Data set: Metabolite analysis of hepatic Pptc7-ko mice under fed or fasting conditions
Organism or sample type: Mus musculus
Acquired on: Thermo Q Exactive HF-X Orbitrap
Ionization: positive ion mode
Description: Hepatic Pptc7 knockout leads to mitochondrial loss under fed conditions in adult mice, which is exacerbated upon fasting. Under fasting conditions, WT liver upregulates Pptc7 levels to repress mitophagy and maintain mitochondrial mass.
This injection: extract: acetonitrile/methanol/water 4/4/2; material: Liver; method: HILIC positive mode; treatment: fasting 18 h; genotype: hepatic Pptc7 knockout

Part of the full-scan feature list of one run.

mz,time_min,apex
406.9104,12.16,9.1e5
161.9927,12.16,8.9e5
449.9817,12.16,8.7e5
488.9134,12.16,7.6e5
644.9324,12.16,7.4e5
262.9068,12.16,6.0e5
710.9612,12.16,6.0e5
570.9165,12.16,5.9e5
586.8900,12.16,4.0e5
726.9354,12.16,3.7e5
652.9194,12.16,3.7e5
668.8933,12.16,2.8e5
280.0919,12.16,2.6e5
234.9103,12.16,2.5e5
286.9516,12.16,2.4e5
808.9381,12.16,2.4e5
242.9617,12.17,3.1e6
450.9760,12.17,5.4e5
180.9039,12.18,1.2e6
368.9723,12.18,7.0e5
205.9438,12.18,4.6e5
270.9565,12.18,3.0e5
308.9333,12.19,3.0e6
612.9845,12.19,2.1e6
679.0136,12.19,1.5e6
287.9466,12.19,7.6e5
636.9457,12.19,6.2e5
353.0057,12.19,3.9e5
858.9928,12.19,3.2e5
792.9642,12.19,3.0e5
734.9225,12.19,2.9e5
244.9601,12.19,2.6e5
451.9528,12.19,2.5e5
183.9746,12.20,6.6e5
100.0874,12.20,3.9e5
694.9875,12.21,9.8e5
554.9427,12.21,9.6e5
620.9719,12.21,7.7e5
761.0164,12.21,7.1e5
718.9485,12.21,4.4e5
776.9904,12.21,4.3e5
843.0190,12.21,3.6e5
353.9757,12.21,3.5e5
784.9778,12.21,2.7e5
597.0106,12.22,3.0e6
228.0218,12.22,2.0e6
374.9624,12.22,1.9e6
142.9481,12.22,1.6e6
164.9300,12.22,1.6e6
390.9363,12.22,1.4e6
456.9655,12.22,1.2e6
140.0682,12.22,1.0e6
472.9396,12.22,1.0e6
538.9688,12.22,1.0e6
685.4353,12.22,9.1e5
271.9727,12.22,7.8e5
122.9645,12.22,7.7e5
189.9698,12.22,6.5e5
246.9329,12.22,6.4e5
148.9933,12.22,5.6e5
254.9826,12.22,4.9e5
702.9745,12.22,4.6e5
168.0994,12.22,4.6e5
270.9774,12.22,3.8e5
250.9489,12.22,3.8e5
344.9100,12.22,3.6e5
369.9497,12.22,3.1e5
266.9229,12.22,3.0e5
328.9358,12.22,2.9e5
250.1023,12.22,2.9e5
344.9842,12.22,2.8e5
204.9734,12.22,2.7e5
800.9515,12.22,2.4e5
107.9671,12.23,9.6e5
262.9816,12.27,2.7e5
94.9302,12.30,5.2e5
389.1319,12.38,1.0e6
101.0714,12.44,3.9e5
223.0746,12.46,1.8e6
162.1123,12.46,1.2e6
100.0874,12.47,2.5e6
118.0865,12.47,1.1e6
74.0971,12.47,7.9e5
136.0618,12.47,6.0e5
204.1231,12.47,5.2e5
276.1553,12.47,3.5e5
130.1591,12.47,2.7e5
320.0208,12.47,2.6e5
86.9092,12.48,2.3e6
125.9379,12.48,4.3e5
174.1489,12.48,2.4e5
277.0828,12.49,4.9e5
255.1007,12.50,2.5e6
663.4535,12.50,1.4e6
134.1176,12.50,6.2e5
124.0871,12.50,5.8e5
288.2894,12.50,3.0e5
680.4798,12.50,2.5e5
225.2072,12.51,5.3e5
222.0049,12.51,4.3e5
